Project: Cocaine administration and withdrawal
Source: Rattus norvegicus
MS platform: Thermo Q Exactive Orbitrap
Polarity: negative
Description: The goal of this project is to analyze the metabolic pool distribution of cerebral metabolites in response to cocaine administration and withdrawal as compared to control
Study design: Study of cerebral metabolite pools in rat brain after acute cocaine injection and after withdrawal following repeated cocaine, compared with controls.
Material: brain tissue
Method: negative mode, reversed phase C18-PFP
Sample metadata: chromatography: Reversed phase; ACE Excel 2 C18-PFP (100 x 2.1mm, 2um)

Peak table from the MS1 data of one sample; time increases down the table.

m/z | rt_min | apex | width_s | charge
798.4 | 5.85 | 8.2e3 | 5 | -
399.7 | 5.85 | 7.3e3 | 4 | -
701.6 | 5.85 | 6.4e3 | 4 | -
228.4 | 5.85 | 6.1e3 | 2 | -
818.5 | 5.85 | 2.4e4 | 16 | -
967.9 | 5.85 | 1.3e4 | 5 | 1
643.5 | 5.85 | 9.4e3 | 3 | -
423.4 | 5.85 | 8.0e3 | 7 | -
806.6 | 5.85 | 7.9e3 | 11 | -
452.4 | 5.85 | 6.4e3 | 2 | -
866.5 | 5.85 | 6.1e3 | 5 | 1
686.5 | 5.85 | 6.1e3 | 4 | -
457.4 | 5.85 | 6.0e3 | 3 | -
916.4 | 5.86 | 2.8e4 | 6 | -
718.6 | 5.86 | 2.0e4 | 7 | -
964.9 | 5.86 | 1.7e4 | 5 | -
785.7 | 5.86 | 1.3e4 | 3 | -
934.3 | 5.86 | 1.3e4 | 5 | -
852.2 | 5.86 | 1.3e4 | 3 | -
668.6 | 5.86 | 1.1e4 | 4 | -
921.4 | 5.86 | 1.0e4 | 2 | -
670.6 | 5.86 | 1.0e4 | 4 | -
792.9 | 5.86 | 1.0e4 | 4 | -
946.0 | 5.86 | 1.0e4 | 3 | -
947.6 | 5.86 | 9.7e3 | 3 | -
609.5 | 5.86 | 6.8e3 | 2 | -
467.3 | 5.86 | 6.6e3 | 6 | -
453.5 | 5.86 | 6.0e3 | 12 | -
684.6 | 5.86 | 5.8e3 | 5 | -
988.5 | 5.86 | 5.5e3 | 5 | -
400.1 | 5.87 | 1.7e4 | 4 | -
928.3 | 5.87 | 1.6e4 | 15 | -
639.0 | 5.87 | 1.5e4 | 6 | -
729.7 | 5.87 | 1.5e4 | 6 | -
773.5 | 5.87 | 1.4e4 | 8 | -
923.5 | 5.87 | 1.4e4 | 3 | -
971.7 | 5.87 | 1.3e4 | 17 | -
869.3 | 5.87 | 1.2e4 | 7 | -
980.9 | 5.87 | 1.0e4 | 4 | -
805.7 | 5.87 | 7.8e3 | 4 | -
976.3 | 5.87 | 6.6e3 | 3 | -
879.5 | 5.87 | 6.2e3 | 4 | -
707.3 | 5.87 | 5.6e3 | 4 | -
743.5 | 5.87 | 5.4e3 | 4 | -
846.7 | 5.87 | 3.7e4 | 2 | -
931.6 | 5.87 | 1.4e4 | 6 | -
838.6 | 5.87 | 1.1e4 | 3 | -
961.1 | 5.87 | 1.0e4 | 3 | -
698.9 | 5.87 | 9.5e3 | 4 | -
151.1 | 5.87 | 7.4e3 | 5 | -
950.3 | 5.87 | 5.6e3 | 7 | -
957.8 | 5.88 | 2.4e4 | 8 | -
369.4 | 5.88 | 1.6e4 | 5 | -
870.2 | 5.88 | 1.4e4 | 10 | -
942.8 | 5.88 | 1.3e4 | 3 | -
732.6 | 5.88 | 1.3e4 | 3 | -
682.6 | 5.88 | 1.1e4 | 3 | -
705.5 | 5.88 | 8.2e3 | 9 | -
625.4 | 5.88 | 6.0e3 | 4 | -
466.3 | 5.88 | 5.9e3 | 3 | -
624.4 | 5.88 | 5.6e3 | 8 | -
771.1 | 5.89 | 1.9e4 | 8 | -
883.0 | 5.89 | 1.9e4 | 6 | -
954.2 | 5.89 | 1.5e4 | 3 | 1
935.4 | 5.89 | 1.4e4 | 3 | -
843.6 | 5.89 | 9.4e3 | 5 | -
995.2 | 5.89 | 9.1e3 | 7 | -
752.5 | 5.89 | 8.3e3 | 9 | -
685.6 | 5.89 | 7.7e3 | 4 | -
711.6 | 5.89 | 7.6e3 | 5 | -
769.0 | 5.89 | 6.0e3 | 3 | -
582.1 | 5.90 | 2.9e4 | 2 | 1
596.2 | 5.90 | 2.4e4 | 2 | 1
595.4 | 5.90 | 1.5e4 | 3 | -
583.2 | 5.90 | 1.1e4 | 2 | -
557.4 | 5.90 | 1.0e4 | 4 | -
827.7 | 5.90 | 9.2e3 | 4 | -
605.8 | 5.90 | 9.1e3 | 6 | -
675.8 | 5.90 | 8.7e3 | 5 | -
817.5 | 5.90 | 8.3e3 | 7 | -
407.3 | 5.90 | 7.2e3 | 5 | -
963.0 | 5.90 | 6.7e3 | 5 | -
368.4 | 5.90 | 2.5e4 | 5 | -
891.3 | 5.90 | 2.4e4 | 14 | 1
824.6 | 5.90 | 2.1e4 | 16 | -
129.0 | 5.90 | 1.8e4 | 21 | -
944.8 | 5.90 | 1.7e4 | 6 | 1
966.5 | 5.90 | 1.4e4 | 3 | -
943.3 | 5.90 | 1.4e4 | 4 | -
812.6 | 5.90 | 1.3e4 | 6 | 1
948.3 | 5.90 | 1.2e4 | 3 | -
870.6 | 5.90 | 1.2e4 | 3 | -
731.5 | 5.90 | 1.2e4 | 6 | -
691.5 | 5.90 | 1.1e4 | 5 | -
523.6 | 5.90 | 9.6e3 | 4 | -
844.7 | 5.90 | 8.6e3 | 6 | -
989.1 | 5.90 | 7.4e3 | 6 | 1
179.1 | 5.90 | 5.8e3 | 9 | -
895.7 | 5.91 | 3.2e4 | 3 | -
919.1 | 5.91 | 2.5e4 | 16 | 1
807.8 | 5.91 | 2.3e4 | 6 | -
958.4 | 5.91 | 2.2e4 | 6 | -
931.1 | 5.91 | 1.6e4 | 2 | 1
382.3 | 5.91 | 1.4e4 | 2 | -
145.0 | 5.91 | 1.3e4 | 4 | -
758.7 | 5.91 | 1.2e4 | 10 | -
679.5 | 5.91 | 1.1e4 | 2 | -
636.7 | 5.91 | 8.8e3 | 4 | -
853.0 | 5.91 | 7.7e3 | 6 | -
917.1 | 5.92 | 3.2e4 | 4 | -
556.0 | 5.92 | 3.2e4 | 4 | 1
658.7 | 5.92 | 3.0e4 | 17 | -
570.1 | 5.92 | 2.5e4 | 2 | 1
630.7 | 5.92 | 2.1e4 | 14 | -
692.5 | 5.92 | 2.0e4 | 6 | -
337.5 | 5.92 | 1.8e4 | 4 | -
939.1 | 5.92 | 1.2e4 | 3 | -
715.3 | 5.92 | 1.0e4 | 5 | -
360.5 | 5.92 | 9.9e3 | 3 | -
865.5 | 5.92 | 9.8e3 | 6 | -
893.5 | 5.92 | 9.7e3 | 2 | -
493.5 | 5.92 | 8.7e3 | 5 | -
795.7 | 5.92 | 8.4e3 | 6 | -
938.4 | 5.92 | 7.3e3 | 5 | -
556.2 | 5.93 | 2.0e4 | 3 | 1
433.3 | 5.93 | 1.9e4 | 6 | -
280.4 | 5.93 | 1.4e4 | 2 | -
640.2 | 5.93 | 1.1e4 | 4 | -
432.5 | 5.93 | 1.1e4 | 3 | -
339.4 | 5.93 | 1.0e4 | 10 | -
934.0 | 5.93 | 8.9e3 | 6 | -
269.3 | 5.93 | 7.6e3 | 10 | -
777.8 | 5.93 | 7.5e3 | 4 | -
540.5 | 5.93 | 7.0e3 | 3 | -
250.3 | 5.93 | 5.8e3 | 4 | -
903.3 | 5.93 | 3.5e4 | 8 | -
660.7 | 5.93 | 3.0e4 | 12 | -
927.3 | 5.93 | 1.7e4 | 8 | -
727.7 | 5.93 | 1.3e4 | 6 | -
419.4 | 5.93 | 1.2e4 | 2 | -
881.0 | 5.93 | 1.2e4 | 7 | -
159.0 | 5.93 | 1.1e4 | 2 | -
183.1 | 5.93 | 1.0e4 | 4 | -
241.3 | 5.93 | 9.8e3 | 10 | -
197.1 | 5.93 | 7.4e3 | 2 | -
993.6 | 5.93 | 7.1e3 | 3 | -
708.5 | 5.93 | 7.0e3 | 2 | -
913.6 | 5.94 | 2.7e4 | 5 | -
928.2 | 5.94 | 2.0e4 | 4 | -
953.1 | 5.94 | 1.7e4 | 3 | -
838.5 | 5.94 | 1.3e4 | 3 | -
868.6 | 5.94 | 1.3e4 | 1 | -
606.7 | 5.94 | 9.7e3 | 4 | -
998.7 | 5.94 | 9.1e3 | 6 | -
542.0 | 5.94 | 8.0e3 | 3 | -
982.3 | 5.94 | 7.3e3 | 6 | -
308.4 | 5.94 | 6.1e3 | 4 | -
853.7 | 5.94 | 5.8e3 | 4 | -
703.9 | 5.94 | 5.7e3 | 4 | -
939.9 | 5.95 | 3.1e4 | 13 | -
811.6 | 5.95 | 2.9e4 | 39 | -
910.9 | 5.95 | 1.4e4 | 8 | -
801.6 | 5.95 | 1.1e4 | 14 | -
921.9 | 5.95 | 1.0e4 | 3 | -
407.6 | 5.95 | 6.5e3 | 4 | -
839.1 | 5.95 | 5.8e3 | 2 | -
992.8 | 5.95 | 5.5e3 | 5 | -
299.3 | 5.96 | 2.5e4 | 3 | 1
742.7 | 5.96 | 1.2e4 | 3 | -
706.6 | 5.96 | 1.2e4 | 3 | -
406.4 | 5.96 | 1.2e4 | 3 | -
700.1 | 5.96 | 1.1e4 | 5 | -
307.4 | 5.96 | 9.8e3 | 4 | -
441.4 | 5.96 | 8.1e3 | 9 | -
523.4 | 5.96 | 8.0e3 | 3 | -
585.5 | 5.96 | 6.7e3 | 3 | -
273.3 | 5.96 | 6.3e3 | 1 | -
976.0 | 5.96 | 2.8e4 | 2 | -
919.2 | 5.96 | 2.4e4 | 5 | -
852.1 | 5.96 | 1.2e4 | 4 | -
930.7 | 5.96 | 1.1e4 | 5 | -
373.3 | 5.96 | 1.0e4 | 3 | -
512.5 | 5.96 | 7.7e3 | 5 | -
499.4 | 5.96 | 6.7e3 | 4 | -
378.1 | 5.97 | 3.0e4 | 3 | -
784.6 | 5.97 | 1.7e4 | 9 | -
792.6 | 5.97 | 1.1e4 | 5 | -
670.9 | 5.97 | 6.1e3 | 3 | -
535.5 | 5.97 | 5.6e3 | 9 | -
843.2 | 5.97 | 5.4e3 | 4 | -
404.5 | 5.97 | 1.5e4 | 3 | -
882.2 | 5.97 | 1.3e4 | 4 | -
879.3 | 5.97 | 1.2e4 | 8 | -
924.3 | 5.97 | 1.1e4 | 4 | -
717.0 | 5.97 | 1.1e4 | 4 | -
604.7 | 5.97 | 1.1e4 | 6 | -
985.7 | 5.97 | 1.1e4 | 2 | 1
981.8 | 5.97 | 1.0e4 | 10 | -
375.3 | 5.97 | 1.0e4 | 2 | -
637.7 | 5.97 | 9.2e3 | 6 | -
757.8 | 5.97 | 8.0e3 | 3 | -
641.2 | 5.97 | 7.8e3 | 7 | -
277.4 | 5.97 | 7.4e3 | 3 | -
984.3 | 5.97 | 6.2e3 | 6 | -
436.5 | 5.97 | 6.1e3 | 4 | -
563.8 | 5.97 | 5.9e3 | 5 | -
856.4 | 5.98 | 1.9e4 | 8 | -
819.5 | 5.98 | 1.7e4 | 15 | -
942.8 | 5.98 | 1.5e4 | 3 | -
944.5 | 5.98 | 1.1e4 | 3 | -
453.5 | 5.98 | 9.3e3 | 4 | -
980.8 | 5.98 | 8.7e3 | 2 | -
960.8 | 5.98 | 8.2e3 | 4 | -
707.7 | 5.98 | 8.0e3 | 7 | -
840.0 | 5.98 | 7.8e3 | 3 | -
310.4 | 5.98 | 7.6e3 | 3 | -
744.7 | 5.98 | 6.4e3 | 3 | -
733.6 | 5.98 | 5.8e3 | 10 | -
821.9 | 5.99 | 3.7e4 | 5 | -
672.7 | 5.99 | 2.9e4 | 32 | -
915.3 | 5.99 | 2.6e4 | 15 | -
726.7 | 5.99 | 2.5e4 | 18 | -
855.6 | 5.99 | 2.0e4 | 3 | -
690.8 | 5.99 | 1.9e4 | 19 | -
978.2 | 5.99 | 1.8e4 | 3 | -
781.9 | 5.99 | 1.8e4 | 4 | -
893.1 | 5.99 | 1.6e4 | 2 | -
452.5 | 5.99 | 1.4e4 | 3 | -
960.2 | 5.99 | 1.4e4 | 10 | -
605.6 | 5.99 | 1.2e4 | 3 | -
933.4 | 5.99 | 1.1e4 | 6 | -
908.0 | 5.99 | 1.1e4 | 7 | -
954.4 | 5.99 | 9.5e3 | 6 | -
364.4 | 5.99 | 9.2e3 | 6 | -
994.0 | 5.99 | 8.9e3 | 6 | 1
411.4 | 5.99 | 8.5e3 | 7 | -
763.6 | 5.99 | 7.3e3 | 6 | -
451.5 | 5.99 | 7.0e3 | 3 | -
425.3 | 5.99 | 6.7e3 | 6 | -
692.9 | 5.99 | 6.3e3 | 2 | -
614.5 | 5.99 | 6.2e3 | 4 | -
352.2 | 6.00 | 2.5e4 | 3 | -
663.7 | 6.00 | 2.2e4 | 21 | -
665.7 | 6.00 | 2.2e4 | 5 | -
892.4 | 6.00 | 2.1e4 | 6 | 1
566.1 | 6.00 | 1.3e4 | 3 | -
603.8 | 6.00 | 1.3e4 | 2 | -
594.5 | 6.00 | 1.1e4 | 3 | -
435.4 | 6.00 | 1.1e4 | 3 | -
675.7 | 6.00 | 9.8e3 | 4 | -
371.1 | 6.00 | 9.3e3 | 6 | -
429.0 | 6.00 | 9.0e3 | 7 | -
476.5 | 6.00 | 8.6e3 | 9 | -
681.9 | 6.00 | 7.7e3 | 4 | -
669.6 | 6.00 | 7.4e3 | 5 | -
968.3 | 6.00 | 7.0e3 | 3 | -
250.9 | 6.00 | 7.0e3 | 3 | -
799.0 | 6.00 | 5.9e3 | 3 | -
998.2 | 6.00 | 5.9e3 | 5 | -
683.5 | 6.00 | 5.7e3 | 4 | -
521.7 | 6.00 | 5.5e3 | 3 | -
966.6 | 6.00 | 2.4e4 | 2 | -
351.4 | 6.00 | 1.8e4 | 3 | -
761.7 | 6.00 | 1.5e4 | 4 | -
959.9 | 6.00 | 1.4e4 | 11 | -
679.6 | 6.00 | 1.2e4 | 2 | -
730.3 | 6.00 | 1.2e4 | 7 | -
795.3 | 6.00 | 1.2e4 | 4 | -
844.6 | 6.00 | 1.1e4 | 4 | -
678.6 | 6.00 | 9.1e3 | 2 | -
699.1 | 6.00 | 6.1e3 | 5 | -
616.5 | 6.00 | 5.6e3 | 5 | -
957.6 | 6.01 | 1.9e4 | 7 | -
919.8 | 6.01 | 1.6e4 | 6 | -
912.3 | 6.01 | 1.6e4 | 13 | -
905.3 | 6.01 | 1.4e4 | 5 | -
694.5 | 6.01 | 1.1e4 | 7 | -
667.9 | 6.01 | 8.8e3 | 3 | -
606.7 | 6.01 | 7.1e3 | 8 | -
308.7 | 6.01 | 6.8e3 | 4 | -
609.3 | 6.01 | 5.5e3 | 6 | -
687.5 | 6.02 | 2.3e4 | 16 | -
869.2 | 6.02 | 1.8e4 | 7 | -
913.3 | 6.02 | 1.8e4 | 6 | -
871.0 | 6.02 | 1.6e4 | 1 | -
666.5 | 6.02 | 1.5e4 | 3 | -
964.5 | 6.02 | 1.1e4 | 2 | -
845.5 | 6.02 | 1.0e4 | 4 | -
709.6 | 6.02 | 9.8e3 | 6 | 1
909.1 | 6.02 | 9.3e3 | 6 | -
360.4 | 6.02 | 8.1e3 | 10 | -
979.7 | 6.03 | 3.4e4 | 5 | -
891.2 | 6.03 | 2.4e4 | 4 | 1
771.0 | 6.03 | 1.6e4 | 6 | -
791.7 | 6.03 | 1.4e4 | 3 | -
987.2 | 6.03 | 1.1e4 | 3 | -
731.8 | 6.03 | 9.2e3 | 4 | -
816.6 | 6.03 | 8.8e3 | 2 | -
927.0 | 6.03 | 8.2e3 | 4 | -
748.7 | 6.03 | 7.3e3 | 2 | -
738.6 | 6.03 | 7.3e3 | 3 | -
720.6 | 6.03 | 6.1e3 | 14 | -
755.9 | 6.03 | 5.9e3 | 2 | -
807.7 | 6.03 | 2.3e4 | 3 | -
846.2 | 6.03 | 1.8e4 | 2 | -
920.0 | 6.03 | 1.4e4 | 7 | -
784.9 | 6.03 | 1.3e4 | 4 | 1
976.8 | 6.03 | 8.8e3 | 4 | -
607.6 | 6.03 | 7.2e3 | 4 | -
696.9 | 6.03 | 6.7e3 | 5 | -
813.9 | 6.03 | 6.3e3 | 2 | -
978.7 | 6.04 | 2.8e4 | 9 | -
894.3 | 6.04 | 2.4e4 | 9 | -
718.6 | 6.04 | 2.0e4 | 12 | -
661.7 | 6.04 | 1.9e4 | 23 | -
854.4 | 6.04 | 1.8e4 | 10 | -
712.5 | 6.04 | 1.6e4 | 2 | -
824.9 | 6.04 | 1.4e4 | 4 | -
911.3 | 6.04 | 1.3e4 | 5 | -
326.4 | 6.04 | 1.3e4 | 2 | -
690.5 | 6.04 | 1.1e4 | 3 | -
729.9 | 6.04 | 1.1e4 | 3 | -
995.9 | 6.04 | 7.7e3 | 5 | -
906.7 | 6.04 | 7.6e3 | 3 | -
768.8 | 6.04 | 7.4e3 | 4 | -
684.6 | 6.04 | 7.2e3 | 5 | -
574.6 | 6.04 | 6.3e3 | 9 | -
239.1 | 6.04 | 5.8e3 | 3 | -
295.3 | 6.04 | 5.7e3 | 5 | -
325.4 | 6.05 | 3.3e4 | 3 | -
878.3 | 6.05 | 2.4e4 | 21 | -
915.1 | 6.05 | 1.7e4 | 5 | -
970.5 | 6.05 | 1.7e4 | 9 | -
932.9 | 6.05 | 1.1e4 | 6 | -
989.9 | 6.05 | 1.1e4 | 4 | 1
948.1 | 6.05 | 1.1e4 | 4 | 1
953.4 | 6.05 | 1.0e4 | 10 | -
670.7 | 6.05 | 9.4e3 | 12 | -
167.0 | 6.05 | 8.7e3 | 7 | -
679.1 | 6.05 | 8.6e3 | 4 | -
354.9 | 6.05 | 7.0e3 | 4 | -
329.3 | 6.06 | 2.8e4 | 3 | -
173.0 | 6.06 | 2.1e4 | 5 | -
692.0 | 6.06 | 1.2e4 | 3 | -
958.8 | 6.06 | 1.1e4 | 7 | -
639.7 | 6.06 | 8.3e3 | 4 | -
434.4 | 6.06 | 7.6e3 | 4 | -
435.3 | 6.06 | 7.0e3 | 2 | -
520.5 | 6.06 | 6.0e3 | 14 | -
123.0 | 6.06 | 5.5e3 | 7 | -
673.7 | 6.06 | 2.5e4 | 17 | -
883.5 | 6.06 | 2.4e4 | 4 | -
945.8 | 6.06 | 1.5e4 | 5 | -
954.0 | 6.06 | 1.3e4 | 1 | -
719.6 | 6.06 | 1.2e4 | 10 | -
343.4 | 6.06 | 1.1e4 | 7 | -
829.6 | 6.06 | 9.3e3 | 14 | -
225.1 | 6.06 | 7.8e3 | 12 | -
772.8 | 6.06 | 7.7e3 | 5 | -
951.2 | 6.06 | 6.7e3 | 6 | -
624.7 | 6.06 | 6.0e3 | 2 | -
618.9 | 6.06 | 5.8e3 | 8 | -
964.2 | 6.06 | 5.5e3 | 4 | -
335.4 | 6.06 | 5.3e3 | 7 | -
916.2 | 6.07 | 2.9e4 | 23 | -
639.0 | 6.07 | 1.4e4 | 4 | -
927.5 | 6.07 | 1.3e4 | 3 | -
938.8 | 6.07 | 1.2e4 | 5 | -
85.0 | 6.07 | 1.2e4 | 5 | -
879.8 | 6.07 | 1.1e4 | 4 | -
774.7 | 6.07 | 9.6e3 | 13 | -
820.7 | 6.07 | 8.2e3 | 7 | -
401.6 | 6.07 | 8.0e3 | 4 | -
640.5 | 6.07 | 6.2e3 | 5 | -
231.1 | 6.07 | 5.7e3 | 3 | -
803.8 | 6.07 | 5.7e3 | 5 | -
685.8 | 6.07 | 5.6e3 | 2 | -
944.0 | 6.08 | 1.7e4 | 4 | 1
812.6 | 6.08 | 1.6e4 | 13 | -
985.5 | 6.08 | 1.3e4 | 4 | -
405.4 | 6.08 | 1.3e4 | 8 | -
340.6 | 6.08 | 9.2e3 | 2 | -
637.1 | 6.08 | 9.2e3 | 5 | -
406.4 | 6.08 | 7.9e3 | 5 | -
712.8 | 6.08 | 7.2e3 | 4 | -
682.3 | 6.08 | 6.6e3 | 6 | -
939.9 | 6.08 | 2.4e4 | 3 | -
267.3 | 6.08 | 1.7e4 | 2 | -
604.8 | 6.08 | 1.5e4 | 5 | -
732.5 | 6.08 | 1.1e4 | 7 | -
533.6 | 6.08 | 1.0e4 | 4 | -
968.9 | 6.08 | 9.2e3 | 3 | -
748.6 | 6.08 | 9.2e3 | 1 | 1
700.8 | 6.08 | 9.2e3 | 7 | -
796.7 | 6.08 | 8.8e3 | 5 | -
678.1 | 6.08 | 7.5e3 | 2 | -
946.8 | 6.08 | 7.4e3 | 5 | -
528.6 | 6.08 | 6.4e3 | 4 | -
433.4 | 6.08 | 6.3e3 | 5 | -
613.4 | 6.08 | 6.0e3 | 9 | -
